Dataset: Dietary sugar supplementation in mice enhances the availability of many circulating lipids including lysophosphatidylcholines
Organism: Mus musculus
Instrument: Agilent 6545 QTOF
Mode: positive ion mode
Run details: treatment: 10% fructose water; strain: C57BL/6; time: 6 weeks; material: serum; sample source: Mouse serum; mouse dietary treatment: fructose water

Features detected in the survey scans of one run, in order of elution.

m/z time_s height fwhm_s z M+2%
507.4 1082 1.1e3 13 - -
788.6 1082 1.4e3 3 - -
761.6 1083 1.1e3 8 - -
564.5 1083 6.0e2 6 - -
790.6 1083 5.9e2 9 1 -
613.5 1083 5.5e2 9 - -
658.5 1083 5.2e2 13 - -
664.5 1083 6.1e2 13 - -
877.7 1083 4.2e2 5 - -
820.5 1084 1.3e3 7 - -
863.7 1084 7.9e2 5 1 -
794.6 1084 5.7e2 9 - -
608.5 1084 4.5e2 4 - -
839.6 1084 4.2e2 9 - -
823.6 1084 3.6e2 4 - -
563.5 1084 1.7e3 5 - -
824.6 1084 1.3e3 8 1 -
757.5 1084 1.1e3 27 - -
664.6 1084 7.1e2 6 - -
508.4 1084 5.4e2 15 - -
720.6 1084 4.6e2 8 1 -
1492.9 1085 1.5e3 6 1 -
585.4 1085 1.1e3 7 - -
1471.9 1085 1.1e3 6 1 -
769.4 1085 7.3e2 9 - -
607.5 1085 5.6e2 6 - -
802.6 1085 4.8e2 8 1 -
562.5 1085 4.7e2 3 - -
567.4 1085 1.8e3 13 1 -
614.5 1085 3.8e2 5 - -
718.6 1086 5.4e2 6 1 -
846.6 1086 3.8e2 8 - -
795.6 1086 3.7e2 6 - -
529.5 1086 2.1e3 5 1 -
761.6 1086 1.7e3 5 1 -
1470.9 1086 1.3e3 7 - -
788.6 1086 9.1e2 5 - -
704.5 1086 4.4e2 53 - -
586.5 1086 4.1e2 6 - -
565.4 1087 3.7e2 9 - -
696.5 1087 1.2e3 6 1 -
768.9 1087 1.0e3 6 1 -
775.7 1088 4.7e2 5 1 -
535.4 1088 1.0e3 7 1 -
1109.7 1089 4.8e2 4 - -
768.6 1090 5.2e2 13 - -
663.5 1090 1.2e3 14 - -
242.9 1091 6.9e2 4 - -
746.6 1091 2.1e3 11 1 -
679.5 1091 3.7e2 7 - -
540.5 1092 3.6e2 3 - -
264.9 1093 4.1e2 23 - -
805.6 1093 3.5e2 7 - -
562.5 1093 4.6e2 5 - -
788.6 1094 7.0e2 4 - -
450.4 1094 5.4e2 6 - -
823.5 1094 6.4e2 7 1 -
822.5 1095 1.2e3 7 1 -
585.5 1095 5.5e2 7 - -
865.7 1095 4.3e2 4 - -
159.0 1096 4.8e2 17 - -
601.4 1096 4.7e2 6 - -
634.5 1096 3.8e2 2 - -
800.6 1096 2.2e3 10 1 -
283.3 1096 7.1e2 16 - -
748.5 1096 3.9e2 27 - -
824.7 1096 5.9e2 9 - -
755.6 1096 3.7e2 6 - -
797.6 1097 6.5e2 12 - -
822.6 1097 4.9e2 13 - -
639.5 1097 1.5e3 6 1 -
536.4 1097 5.2e2 4 - -
801.6 1098 1.0e3 9 1 -
535.4 1098 8.5e2 6 - -
283.3 1098 7.9e2 18 - -
220.9 1098 7.0e2 26 - -
636.6 1098 4.8e2 4 - -
686.6 1098 3.9e2 4 - -
839.6 1098 8.3e2 11 - -
772.6 1098 3.7e2 8 - -
796.6 1099 1.1e3 6 - -
702.5 1099 5.2e2 7 - -
640.7 1099 3.8e2 5 - -
575.5 1100 3.8e2 7 - -
822.6 1100 3.6e2 9 - -
838.6 1100 1.2e3 11 - -
528.4 1100 4.6e2 50 - -
581.6 1101 6.0e2 8 - -
761.6 1102 5.2e2 13 - -
785.6 1102 4.9e2 2 - -
413.4 1102 7.1e2 5 - -
722.5 1103 3.5e2 4 - -
549.4 1103 1.1e3 8 - -
774.5 1104 2.4e3 7 1 -
788.6 1104 1.1e3 4 - -
565.4 1104 5.6e2 9 - -
785.6 1104 5.4e2 7 1 -
445.4 1104 4.8e2 9 - -
533.5 1104 4.0e2 2 - -
539.5 1104 3.8e2 7 - -
864.5 1104 3.7e2 19 - -
648.6 1104 6.8e2 6 1 -
583.4 1105 3.8e2 5 - -
550.4 1105 4.1e2 7 - -
788.6 1106 2.0e3 2 - -
762.6 1107 2.3e3 12 1 -
663.5 1107 5.5e2 6 - -
936.6 1107 4.0e2 3 - -
686.6 1108 3.6e2 5 - -
744.5 1108 4.1e2 5 - -
440.4 1109 3.5e2 3 - -
794.6 1109 4.3e2 5 - -
758.6 1110 3.8e2 8 - -
772.6 1111 5.9e2 9 1 -
484.4 1111 3.9e2 39 - -
514.4 1111 1.6e3 6 1 -
585.4 1111 3.6e2 5 - -
811.1 1112 4.5e2 6 - -
832.6 1112 3.8e2 6 - -
716.4 1112 3.7e2 59 - -
869.6 1112 3.7e2 8 - -
569.5 1112 1.1e3 6 1 -
778.7 1112 5.4e2 11 1 -
800.6 1112 4.3e2 4 - -
799.5 1112 3.8e2 7 - -
792.6 1112 3.6e2 16 - -
946.6 1113 4.0e2 12 - -
776.6 1113 1.6e3 7 - -
773.5 1113 9.1e2 27 - -
761.6 1113 6.3e2 6 - -
809.6 1113 3.7e2 10 - -
833.7 1114 1.7e3 7 1 -
1506.9 1114 1.4e3 6 1 -
878.6 1114 1.4e3 12 1 21
776.4 1114 7.9e2 7 - -
625.6 1114 4.3e2 10 - -
1484.9 1114 1.5e3 6 1 -
775.9 1114 9.2e2 6 1 -
826.6 1114 8.3e2 8 - -
1170.2 1114 3.9e2 5 - -
533.4 1115 9.8e2 5 1 -
777.6 1115 7.7e2 8 - -
705.5 1115 5.7e2 7 - -
598.5 1115 5.4e2 5 - -
638.7 1115 5.1e2 9 - -
614.5 1115 4.3e2 6 - -
670.5 1115 3.6e2 4 - -
689.5 1115 2.0e3 6 1 -
895.6 1115 1.3e3 10 1 -
684.6 1115 1.2e3 6 1 -
728.6 1115 1.0e3 6 1 -
780.6 1115 7.6e2 6 1 -
868.6 1115 6.0e2 13 - -
802.6 1115 3.5e2 4 1 -
798.5 1116 6.4e2 10 - -
554.5 1116 6.1e2 5 - -
675.5 1116 3.7e2 5 - -
445.4 1117 4.5e2 9 - -
785.7 1117 5.5e2 8 - -
748.5 1117 3.6e2 16 - -
338.3 1118 5.1e2 27 - -
761.6 1118 4.6e2 7 - -
936.6 1118 4.1e2 11 - -
838.6 1119 5.7e2 12 - -
616.5 1119 5.4e2 25 - -
991.7 1119 3.6e2 2 - -
815.6 1120 9.5e2 12 - -
429.4 1120 1.2e3 11 - -
990.7 1121 4.5e2 4 - -
814.6 1122 1.9e3 17 - -
220.9 1122 4.8e2 10 - -
743.6 1122 9.7e2 10 - -
430.4 1123 4.8e2 7 - -
761.6 1123 3.6e2 6 - -
730.6 1124 1.0e3 6 1 -
741.5 1124 9.2e2 9 - -
744.6 1124 4.9e2 10 - -
643.5 1124 3.6e2 7 - -
784.6 1124 4.7e2 7 - -
816.6 1124 3.6e2 16 - -
805.6 1125 3.9e2 2 1 -
580.4 1125 4.6e2 5 - -
742.5 1125 4.4e2 8 - -
537.4 1126 1.0e3 5 1 -
1072.3 1126 4.6e2 4 1 -
804.6 1126 1.5e3 5 1 16
782.6 1126 5.6e2 10 1 -
756.6 1127 1.5e3 6 1 -
792.6 1128 9.4e2 3 - -
1442.1 1128 3.9e2 2 - -
782.7 1128 7.6e2 4 1 -
1441.1 1129 3.6e2 2 - -
709.5 1130 1.3e3 6 - -
793.6 1130 9.8e2 6 - -
945.7 1130 3.4e2 5 - -
721.5 1130 1.9e3 9 - -
1363.9 1130 1.2e3 6 1 -
1325.9 1130 7.7e2 4 1 -
722.5 1131 1.5e3 8 1 -
607.4 1131 9.1e2 6 - -
